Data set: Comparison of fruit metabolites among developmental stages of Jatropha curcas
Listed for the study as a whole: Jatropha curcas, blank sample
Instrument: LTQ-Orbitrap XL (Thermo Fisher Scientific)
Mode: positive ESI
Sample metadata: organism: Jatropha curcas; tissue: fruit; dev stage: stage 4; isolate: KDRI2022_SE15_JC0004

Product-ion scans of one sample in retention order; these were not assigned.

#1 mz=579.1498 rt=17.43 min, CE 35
(247.0665 213)
(259.1570 74)
(271.1009 107)
(275.1772 84)
(283.1127 42)
(287.0667 47)
(289.1019 227)
(291.0583 506)
(301.0980 202)
(303.0634 79)
(409.0507 697)
(411.1700 125)
(420.9994 36)
(426.9748 999)
(435.0934 29)
(439.0019 44)
(453.0551 48)
(560.8846 48)

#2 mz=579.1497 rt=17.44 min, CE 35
(247.1081 240)
(259.0714 65)
(271.1113 110)
(275.0844 94)
(287.1275 40)
(289.0342 287)
(291.0745 587)
(301.0637 185)
(303.1144 92)
(409.1116 662)
(410.0838 98)
(411.0821 143)
(426.9964 999)
(428.0646 116)
(435.0258 40)
(439.0320 45)
(453.0336 47)
(561.0876 43)

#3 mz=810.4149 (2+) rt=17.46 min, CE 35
(666.2035 121)
(680.1722 469)
(681.0826 99)
(722.3293 46)
(723.0748 105)
(736.8052 999)
(788.5327 146)
(793.2122 32)
(801.4369 41)
(802.2343 524)
(994.3412 40)
(1065.4761 62)
(1066.4515 64)
(1164.3743 132)
(1165.4780 161)
(1166.4988 54)
(1221.4756 66)
(1222.4832 64)

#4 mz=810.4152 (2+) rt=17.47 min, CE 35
(665.8787 76)
(666.5690 66)
(680.0551 491)
(681.0434 104)
(722.6180 117)
(736.5650 999)
(737.5923 153)
(787.8431 97)
(788.6110 87)
(793.1569 63)
(801.8391 148)
(1065.3833 73)
(1066.4425 48)
(1164.4835 187)
(1165.4786 99)
(1166.5076 45)
(1221.4686 78)
(1222.5273 55)

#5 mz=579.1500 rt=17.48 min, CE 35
(247.1620 256)
(259.0779 55)
(271.0743 93)
(275.1114 62)
(289.0450 294)
(290.2543 68)
(291.0866 586)
(292.1218 82)
(301.0392 164)
(303.1401 76)
(409.1072 561)
(410.1280 126)
(411.0744 125)
(427.0080 999)
(427.9678 189)
(435.0981 40)
(438.8644 40)
(560.9468 47)

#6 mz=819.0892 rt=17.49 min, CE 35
(275.0499 57)
(293.0502 79)
(318.9959 70)
(320.9707 74)
(337.0810 199)
(339.0183 326)
(445.0882 189)
(463.0566 999)
(480.9889 307)
(483.0612 57)
(680.4589 68)
(736.8312 240)
(754.8647 127)
(778.0471 57)
(782.8053 578)
(786.6119 242)
(800.8811 953)
(809.7821 132)

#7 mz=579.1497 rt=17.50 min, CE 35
(247.0928 218)
(259.0671 68)
(271.1180 105)
(275.1075 84)
(287.0882 49)
(289.0034 276)
(291.0638 613)
(292.2336 44)
(301.0305 201)
(303.1730 72)
(409.0659 648)
(410.1246 96)
(411.1395 126)
(426.9203 999)
(428.0688 137)
(435.1675 42)
(452.9824 42)
(561.0820 54)

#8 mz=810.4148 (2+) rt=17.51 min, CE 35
(665.8036 104)
(666.4904 146)
(679.8084 466)
(680.4929 497)
(722.6523 233)
(728.2200 104)
(736.3806 999)
(737.0632 826)
(738.0024 91)
(788.0323 252)
(789.0677 74)
(793.6198 94)
(801.9626 193)
(1065.3993 118)
(1066.4202 80)
(1164.4487 286)
(1165.4592 191)
(1221.4790 148)

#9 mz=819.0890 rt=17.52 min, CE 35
(275.1290 63)
(293.0652 102)
(321.0366 100)
(337.0702 212)
(339.0922 338)
(445.0110 168)
(463.0715 982)
(480.9842 286)
(679.7791 71)
(680.5374 83)
(736.8427 210)
(754.9516 142)
(764.9724 58)
(778.2911 109)
(782.8735 566)
(786.6064 188)
(800.8799 999)
(809.9406 185)

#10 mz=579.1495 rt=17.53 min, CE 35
(247.1037 292)
(259.1242 65)
(271.1626 124)
(275.1238 94)
(287.1487 46)
(289.0039 325)
(291.0006 609)
(292.0531 63)
(301.0212 190)
(303.1859 83)
(409.0988 688)
(410.1232 109)
(411.0529 128)
(426.9753 999)
(427.9641 182)
(435.0120 46)
(439.0093 51)
(560.9628 47)

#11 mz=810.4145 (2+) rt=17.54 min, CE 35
(665.8512 137)
(666.6590 150)
(679.7844 524)
(680.5295 554)
(722.6085 239)
(736.2646 999)
(736.9052 804)
(737.5517 282)
(787.7953 168)
(788.5899 145)
(793.2067 116)
(801.4649 115)
(802.0793 162)
(1065.3850 144)
(1164.4528 331)
(1165.5154 185)
(1221.4330 131)
(1222.3933 99)

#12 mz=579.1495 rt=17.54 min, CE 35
(247.0818 229)
(259.1753 52)
(271.0891 108)
(275.0802 52)
(289.0176 287)
(290.2490 53)
(291.1111 605)
(292.1286 70)
(301.0199 157)
(303.1237 87)
(409.0235 553)
(410.1299 113)
(411.1795 119)
(426.9485 999)
(428.0007 216)
(438.9844 47)
(453.0508 44)
(560.9886 44)

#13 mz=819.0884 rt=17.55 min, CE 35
(293.0510 92)
(320.9992 91)
(337.0352 215)
(339.0013 342)
(445.1201 197)
(463.0728 999)
(480.9932 255)
(666.0653 73)
(680.1168 145)
(736.3235 123)
(737.0821 214)
(754.8854 137)
(778.0469 126)
(782.8342 574)
(786.6385 332)
(800.3806 105)
(800.9949 869)
(809.7308 181)

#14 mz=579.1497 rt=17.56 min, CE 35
(247.0894 266)
(259.1407 56)
(271.0671 84)
(275.0447 81)
(287.1514 34)
(289.0433 247)
(291.0569 572)
(292.1284 44)
(301.0162 170)
(303.1790 78)
(409.0281 605)
(410.1224 83)
(411.1295 117)
(426.9623 999)
(428.0381 143)
(438.9241 37)
(452.9562 37)
(561.0441 45)

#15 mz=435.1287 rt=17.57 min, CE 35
(138.9783 26)
(267.0299 93)
(271.0534 33)
(273.0763 546)
(283.0418 73)
(289.0447 309)
(295.1013 27)
(313.1141 77)
(325.1815 51)
(331.0816 107)
(355.0141 110)
(368.8529 36)
(381.2021 54)
(386.9904 50)
(389.0593 58)
(398.9770 233)
(416.4798 143)
(417.0859 999)

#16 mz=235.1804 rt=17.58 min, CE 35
(86.0774 999)
(87.0568 527)
(166.0177 78)
(190.0853 26)
(218.0679 91)

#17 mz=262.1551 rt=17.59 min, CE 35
(245.1506 999)
(246.1816 144)

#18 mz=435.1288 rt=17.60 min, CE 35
(139.0783 26)
(267.0469 83)
(271.0690 34)
(273.1358 517)
(283.0952 67)
(289.0540 254)
(295.1273 28)
(313.0577 62)
(325.1501 59)
(331.0090 68)
(355.0172 91)
(368.9618 31)
(381.0743 60)
(386.8904 39)
(389.0500 73)
(399.0107 210)
(417.0224 999)

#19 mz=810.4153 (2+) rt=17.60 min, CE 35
(666.0411 243)
(679.7303 462)
(680.3365 412)
(681.0264 205)
(722.5533 219)
(727.8406 79)
(736.3188 999)
(737.0189 971)
(788.0308 253)
(793.1772 97)
(794.1439 89)
(801.6779 227)
(1065.4275 169)
(1066.4730 93)
(1164.4146 325)
(1165.4690 198)
(1221.5323 135)
(1222.5171 87)

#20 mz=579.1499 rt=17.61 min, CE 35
(247.0927 213)
(259.1015 90)
(271.1205 135)
(275.1019 113)
(287.1266 62)
(289.0682 272)
(291.1176 517)
(301.0093 240)
(303.1453 87)
(367.1472 87)
(409.0593 791)
(411.0881 138)
(426.4624 101)
(427.0750 999)
(435.1559 57)
(548.7081 99)
(549.5472 67)
(561.0768 79)

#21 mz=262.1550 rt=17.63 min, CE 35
(245.1329 999)
(246.1823 152)

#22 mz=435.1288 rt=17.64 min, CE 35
(139.0630 25)
(267.0508 81)
(271.1455 32)
(273.0759 513)
(282.9888 63)
(289.0309 263)
(295.0785 35)
(313.0681 56)
(325.1465 47)
(331.1587 83)
(354.9924 94)
(381.1401 56)
(386.9851 43)
(389.1729 66)
(398.4268 23)
(399.1037 199)
(416.9821 999)

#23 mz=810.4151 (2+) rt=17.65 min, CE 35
(665.7794 56)
(666.5810 98)
(679.7820 238)
(680.5152 390)
(722.3306 58)
(723.0641 111)
(736.6893 999)
(737.5006 172)
(788.4545 164)
(801.8840 353)
(802.4871 280)
(1065.4075 71)
(1066.4810 61)
(1164.4779 162)
(1165.4576 151)
(1166.5298 56)
(1221.5322 67)
(1222.5001 67)

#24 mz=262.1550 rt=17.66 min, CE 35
(245.1468 999)
(246.1572 141)

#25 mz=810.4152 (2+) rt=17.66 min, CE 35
(666.0830 189)
(680.0952 762)
(681.0710 165)
(722.6375 209)
(727.7185 67)
(736.3992 999)
(737.1087 836)
(788.0944 245)
(793.4848 135)
(801.8635 206)
(994.3494 63)
(1065.4727 121)
(1066.4172 69)
(1164.4805 277)
(1165.5056 199)
(1166.5426 63)
(1221.5065 108)
(1222.5549 98)

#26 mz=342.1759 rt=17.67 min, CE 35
(117.0661 134)
(127.1025 23)
(162.8682 999)
(273.9914 28)
(297.1044 56)
(311.0130 30)

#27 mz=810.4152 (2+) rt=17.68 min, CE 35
(666.2160 145)
(680.1864 557)
(681.0023 138)
(722.8265 183)
(728.1760 47)
(736.6873 999)
(737.4927 281)
(788.5963 155)
(794.0808 62)
(802.1822 537)
(802.9698 54)
(1065.4985 71)
(1066.4320 77)
(1164.3818 141)
(1165.4788 208)
(1166.5222 60)
(1221.4702 65)
(1222.4386 98)

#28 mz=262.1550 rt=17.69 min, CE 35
(245.1097 999)
(246.1729 157)

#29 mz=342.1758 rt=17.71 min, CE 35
(117.0385 169)
(127.1173 38)
(163.0643 999)
(207.2124 21)
(217.0861 23)
(274.0173 40)
(279.1815 32)
(297.1387 70)
(311.0781 36)
(322.1602 47)
(323.2149 423)

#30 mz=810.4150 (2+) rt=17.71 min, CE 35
(666.2109 135)
(679.7529 135)
(680.5248 528)
(722.5387 58)
(723.1994 101)
(736.7720 999)
(737.5121 196)
(788.2484 145)
(788.9915 74)
(801.8669 230)
(802.5018 367)
(1065.5027 64)
(1066.4824 65)
(1164.3896 128)
(1165.4377 216)
(1166.5076 61)
(1221.5516 58)
(1222.5332 99)

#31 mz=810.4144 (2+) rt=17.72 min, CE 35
(665.7722 54)
(666.5204 62)
(679.7548 314)
(680.5322 301)
(722.6059 133)
(736.5545 999)
(737.5118 214)
(788.0843 152)
(793.8290 50)
(801.6989 137)
(994.3594 43)
(1065.3141 72)
(1066.3958 57)
(1164.4166 194)
(1165.5070 121)
(1166.5354 38)
(1221.4845 82)
(1222.5909 55)

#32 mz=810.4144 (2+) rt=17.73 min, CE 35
(666.1110 113)
(679.7817 253)
(680.5749 286)
(681.5955 36)
(722.6237 126)
(727.7977 37)
(736.5765 999)
(737.5421 249)
(788.0778 183)
(801.7488 227)
(802.4317 58)
(994.3262 46)
(1065.4398 63)
(1066.4646 53)
(1164.4705 181)
(1165.4570 116)
(1221.4766 63)
(1222.5217 58)

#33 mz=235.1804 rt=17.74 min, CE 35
(85.9991 999)
(87.0306 63)

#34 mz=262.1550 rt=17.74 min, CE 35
(245.1292 999)

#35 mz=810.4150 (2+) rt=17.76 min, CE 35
(666.0456 119)
(680.0344 484)
(680.9983 112)
(722.6514 154)
(728.0665 37)
(736.5661 999)
(737.5229 200)
(787.8085 87)
(788.4434 85)
(793.2104 58)
(801.6926 108)
(994.4011 41)
(1065.4518 74)
(1066.3815 39)
(1164.4124 193)
(1165.4419 104)
(1221.5228 82)
(1222.6024 45)

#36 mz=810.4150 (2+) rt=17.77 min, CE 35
(666.0882 140)
(679.7735 263)
(680.4798 279)
(681.5129 46)
(722.6624 117)
(736.5469 999)
(737.5200 210)
(787.7731 75)
(788.5963 98)
(794.0522 60)
(802.1025 339)
(994.4450 43)
(1065.4414 73)
(1066.4982 55)
(1164.4038 193)
(1165.4664 122)
(1221.4602 83)
(1222.5647 50)

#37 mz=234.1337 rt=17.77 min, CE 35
(72.0714 30)
(90.0755 591)
(109.0536 23)
(116.0297 37)
(188.2149 73)
(198.0998 661)
(216.0947 999)

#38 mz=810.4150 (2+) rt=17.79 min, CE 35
(666.1978 161)
(680.0452 830)
(680.9088 128)
(722.5916 209)
(736.3652 999)
(737.0320 908)
(737.9420 95)
(787.8867 154)
(788.5176 119)
(793.0757 100)
(801.7234 215)
(994.3901 77)
(1065.3906 124)
(1066.4188 66)
(1164.3981 302)
(1165.4816 183)
(1221.4773 128)
(1222.5096 96)

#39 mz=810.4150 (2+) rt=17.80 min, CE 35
(666.0984 109)
(679.7913 246)
(680.4979 292)
(722.3234 70)
(722.9247 73)
(736.5692 999)
(737.5646 255)
(787.7214 84)
(788.3477 83)
(789.0143 51)
(801.7476 234)
(802.4630 89)
(1065.4771 83)
(1066.4714 51)
(1164.4653 167)
(1165.4103 114)
(1221.4965 85)
(1222.5278 54)

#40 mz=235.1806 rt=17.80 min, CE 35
(86.0389 999)
(87.0421 63)

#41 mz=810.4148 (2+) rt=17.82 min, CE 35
(666.0746 148)
(680.0372 523)
(681.0413 99)
(722.6517 158)
(723.6350 44)
(736.5299 999)
(737.5255 222)
(788.0897 178)
(793.0887 55)
(801.7366 142)
(994.3357 44)
(1065.4061 92)
(1066.4241 65)
(1164.4479 186)
(1165.4857 123)
(1166.5315 46)
(1221.5323 82)
(1222.4749 61)

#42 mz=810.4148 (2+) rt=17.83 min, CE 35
(666.0320 116)
(679.8083 276)
(680.5923 308)
(722.6245 110)
(727.9239 46)
(736.5654 999)
(737.5145 203)
(787.7770 98)
(788.5876 89)
(793.1550 51)
(801.9578 258)
(994.4644 46)
(1065.4084 80)
(1164.4266 176)
(1165.4434 122)
(1166.4602 43)
(1221.4795 77)
(1222.5060 53)

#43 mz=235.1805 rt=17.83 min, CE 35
(86.0496 999)
(87.0578 56)

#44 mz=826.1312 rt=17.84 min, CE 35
(257.0514 38)
(365.0019 161)
(382.9337 62)
(419.0419 36)
(459.0320 37)
(476.8176 56)
(494.9362 66)
(592.9160 82)
(602.9131 179)
(620.1847 174)
(620.8526 999)
(637.9170 83)
(638.8431 653)
(655.8902 223)
(772.3217 24)
(772.9697 62)
(790.8091 68)
(808.0876 26)

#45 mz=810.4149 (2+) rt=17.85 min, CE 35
(665.8575 89)
(666.7350 88)
(680.0428 539)
(681.0135 105)
(722.8602 111)
(727.7894 47)
(736.5632 999)
(737.5054 223)
(787.8337 102)
(788.5840 106)
(793.1888 63)
(801.8627 165)
(1065.4985 78)
(1066.5023 45)
(1164.3782 192)
(1165.4585 130)
(1221.5427 84)
(1222.5042 53)

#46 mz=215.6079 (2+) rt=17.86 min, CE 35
(95.0380 54)
(136.0772 51)
(156.1389 105)
(164.8909 99)
(169.7514 49)
(172.9424 52)
(179.1568 149)
(182.0583 145)
(187.6277 999)
(192.8910 54)
(197.0815 150)
(207.1974 299)
(232.1431 48)
(249.1005 136)
(319.1235 135)
(357.1329 193)
(413.0804 202)
(414.1252 47)

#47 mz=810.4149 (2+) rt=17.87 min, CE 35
(666.1273 213)
(680.0870 728)
(681.0375 202)
(722.3068 129)
(723.1075 129)
(736.2668 918)
(737.0408 999)
(738.0945 77)
(787.7923 119)
(788.5104 154)
(793.2141 83)
(801.7590 400)
(802.4611 127)
(1065.4332 146)
(1164.3738 267)
(1165.4360 189)
(1221.4125 96)
(1222.4222 80)

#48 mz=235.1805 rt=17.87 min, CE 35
(86.0706 999)
(87.0581 515)
(166.1364 74)

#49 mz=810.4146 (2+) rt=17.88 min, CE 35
(665.7937 121)
(666.5319 139)
(679.7416 486)
(680.5706 538)
(722.6672 211)
(736.3841 999)
(737.0784 932)
(738.0743 77)
(787.7947 172)
(788.5053 126)
(793.0660 73)
(801.8342 255)
(1065.4749 146)
(1066.4232 77)
(1164.3739 309)
(1165.4943 192)
(1221.4862 126)
(1222.4890 89)

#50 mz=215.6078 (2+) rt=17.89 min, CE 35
(94.9717 54)
(136.0947 46)
(156.2010 99)
(164.8964 92)
(169.0039 40)
(172.9276 78)
(178.9115 147)
(182.0646 123)
(187.6125 999)
(192.8143 57)
(196.3962 43)
(197.0816 188)
(207.2210 321)
(249.1334 146)
(319.1399 146)
(357.0999 178)
(413.1185 218)
(414.1497 53)

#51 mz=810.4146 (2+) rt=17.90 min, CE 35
(665.7675 103)
(666.5908 118)
(679.7742 401)
(680.6208 460)
(722.3343 84)
(723.1574 105)
(736.3345 750)
(737.0967 999)
(788.0933 200)
(793.6270 85)
(801.5327 140)
(802.1340 335)
(1065.3837 111)
(1066.4502 79)
(1164.4219 306)
(1165.4922 158)
(1221.4907 104)
(1222.4707 75)

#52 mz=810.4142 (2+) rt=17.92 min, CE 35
(666.0096 172)
(680.0295 535)
(681.0279 148)
(722.4396 67)
(723.1856 81)
(727.6432 51)
(736.5466 999)
(737.5237 269)
(788.0826 131)
(793.5684 69)
(801.7823 164)
(994.3748 44)
(1065.3589 76)
(1066.4158 48)
(1164.4219 191)
(1165.5320 129)
(1221.4949 80)
(1222.5686 53)

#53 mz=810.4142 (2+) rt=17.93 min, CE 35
(665.8062 170)
(666.4983 115)
(679.8307 542)
(680.4431 458)
(722.3148 111)
(723.0291 151)
(736.2802 999)
(736.8865 762)
(737.4976 349)
(787.8936 188)
(788.6008 204)
(801.8741 632)
(1065.4326 103)
(1066.4020 71)
(1164.3923 363)
(1165.4404 220)
(1221.5199 166)
(1222.4592 88)

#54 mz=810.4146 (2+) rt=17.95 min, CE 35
(665.9099 133)
(666.5737 157)
(680.0489 855)
(681.1216 183)
(722.3164 100)
(723.0696 139)
(736.3001 825)
(737.0208 999)
(788.0251 226)
(793.1446 97)
(801.4293 79)
(802.0702 194)
(1065.3501 116)
(1164.4590 270)
(1165.4551 178)
(1166.4514 83)
(1221.3676 104)
(1222.4811 91)

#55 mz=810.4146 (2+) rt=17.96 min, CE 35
(666.0795 170)
(679.8381 422)
(680.4960 449)
(722.5849 160)
(736.2948 776)
(737.0910 999)
(788.1127 256)
(793.7484 104)
(801.8054 375)
(802.5213 70)
(994.3663 63)
(1065.3792 122)
(1066.4753 78)
(1164.4290 275)
(1165.4730 167)
(1166.4607 68)
(1221.4724 89)
(1222.5045 73)

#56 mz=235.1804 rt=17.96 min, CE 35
(86.0705 999)
(87.1170 62)

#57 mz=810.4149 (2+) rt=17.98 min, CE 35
(666.1377 132)
(680.0564 525)
(681.0342 103)
(722.6108 98)
(728.1843 34)
(736.5806 999)
(737.5336 203)
(788.0738 176)
(789.0690 36)
(793.2645 81)
(801.6896 133)
(1065.4319 63)
(1066.4678 50)
(1164.4224 193)
(1165.5095 109)
(1166.4972 39)
(1221.5161 70)
(1222.4552 62)

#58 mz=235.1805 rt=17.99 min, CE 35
(86.0576 999)
(87.0597 57)

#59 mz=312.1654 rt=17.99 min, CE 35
(162.9437 70)
(266.1969 50)
(270.0531 21)
(271.1790 32)
(283.2049 21)
(284.0764 45)
(294.0417 223)
(294.8670 999)

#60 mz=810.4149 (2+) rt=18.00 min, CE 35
(666.5004 145)
(679.7869 143)
(680.4803 437)
(722.7385 136)
(736.7546 999)
(737.5189 235)
(788.6429 155)
(793.5950 59)
(801.7173 120)
(802.4159 432)
(995.4233 44)
(1065.3992 66)
(1066.4397 77)
(1164.4138 122)
(1165.4720 196)
(1166.4067 63)
(1221.3965 49)
(1222.5153 79)

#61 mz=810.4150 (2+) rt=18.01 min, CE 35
(666.0375 211)
(679.7961 434)
(680.5743 526)
(722.3087 130)
(723.1707 136)
(736.3528 999)
(737.0778 897)
(787.8646 153)
(788.5579 145)
(801.4723 76)
(802.2041 155)
(994.3859 76)
(1065.4178 140)
(1066.4916 74)
(1164.4348 314)
(1165.4802 186)
(1221.4832 120)
(1222.5083 78)

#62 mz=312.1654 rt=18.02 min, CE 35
(163.0038 65)
(165.1108 37)
(246.2074 21)
(266.2103 90)
(267.1860 23)
(270.0604 20)
(271.1463 28)
(283.0427 26)
(284.1501 60)
(293.2037 35)
(294.0979 135)
(294.8774 999)

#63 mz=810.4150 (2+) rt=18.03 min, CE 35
(666.1155 146)
(679.8028 280)
(680.4831 298)
(681.3871 53)
(722.5867 136)
(736.5498 999)
(737.5424 229)
(787.8281 87)
(788.5021 121)
(801.4693 64)
(802.1786 261)
(994.3803 44)
(1065.3640 84)
(1066.3838 47)
(1164.4172 163)
(1165.4780 122)
(1221.4519 72)
(1222.5142 50)

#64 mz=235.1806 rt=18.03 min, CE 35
(86.0306 999)
(87.0634 553)
(166.1531 85)

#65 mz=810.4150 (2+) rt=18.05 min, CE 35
(666.1102 129)
(680.0308 503)
(681.0760 114)
(722.5910 121)
(736.5756 999)
(737.5363 190)
(788.0619 134)
(793.2753 37)
(794.0435 55)
(801.8355 159)
(994.3894 48)
(1065.4043 80)
(1066.4316 46)
(1164.4536 193)
(1165.4724 126)
(1166.5188 38)
(1221.5134 82)
(1222.5399 60)

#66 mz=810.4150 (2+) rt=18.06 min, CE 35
(666.1012 188)
(680.0621 704)
(681.0508 166)
(722.6661 171)
(736.3104 827)
(737.0352 999)
(738.0753 76)
(788.2722 265)
(801.8102 435)
(802.4885 89)
(994.3538 75)
(1065.3607 121)
(1066.4926 62)
(1164.4807 301)
(1165.5323 169)
(1166.4080 68)
(1221.4978 100)
(1222.4988 89)

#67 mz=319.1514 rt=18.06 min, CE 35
(259.1224 36)
(277.1575 999)
(284.1354 699)
(290.8343 71)
(301.1190 160)
(302.0958 199)

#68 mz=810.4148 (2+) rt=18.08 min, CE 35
(666.1230 237)
(680.0804 768)
(681.0322 167)
(722.6379 197)
(736.2690 869)
(737.0833 999)
(787.9127 121)
(788.5726 140)
(793.5616 115)
(801.7471 201)
(994.4155 78)
(1065.3464 139)
(1066.4033 78)
(1164.4307 291)
(1165.5594 169)
(1166.5188 66)
(1221.4895 129)
(1222.5642 95)

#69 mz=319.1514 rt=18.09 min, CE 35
(259.1541 35)
(277.1494 999)
(278.1390 142)
(284.1226 715)
(285.1713 116)
(290.8270 37)
(301.0707 161)
(302.0490 275)
(303.0551 54)

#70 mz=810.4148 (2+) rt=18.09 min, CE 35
(665.8030 93)
(666.4831 112)
(679.7995 382)
(680.5289 512)
(722.3661 95)
(723.0461 107)
(736.2953 903)
(737.0367 999)
(738.0327 68)
(788.0969 270)
(801.7922 423)
(802.5732 122)
(1065.4248 128)
(1164.4651 298)
(1165.5120 194)
(1166.4762 82)
(1221.4819 116)
(1222.5300 90)

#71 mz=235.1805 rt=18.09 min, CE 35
(86.0460 999)
(87.0959 517)
(166.0984 83)

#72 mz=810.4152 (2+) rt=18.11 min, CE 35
(666.0891 112)
(680.0989 504)
(681.0967 78)
(722.3386 79)
(723.1153 81)
(736.6143 999)
(737.5670 182)
(787.8779 79)
(788.5537 75)
(801.9081 135)
(994.3973 47)
(1065.4148 70)
(1066.4253 49)
(1164.4692 170)
(1165.4817 106)
(1166.4199 46)
(1221.5044 66)
(1222.5248 54)

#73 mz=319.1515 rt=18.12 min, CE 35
(259.1953 34)
(277.1981 999)
(278.1904 141)
(284.1552 686)
(285.1261 114)
(290.9510 23)
(301.1586 140)
(302.1058 258)
(303.1314 55)

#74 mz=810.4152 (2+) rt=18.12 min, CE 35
(665.7968 65)
(666.4979 83)
(679.7953 215)
(680.5070 278)
(722.3510 70)
(723.0526 64)
(736.5869 999)
(737.4169 138)
(738.0585 56)
(787.8223 100)
(788.4929 88)
(801.7805 277)
(802.5391 71)
(1065.4655 64)
(1164.4219 157)
(1165.4585 108)
(1166.4846 48)
(1221.3865 57)
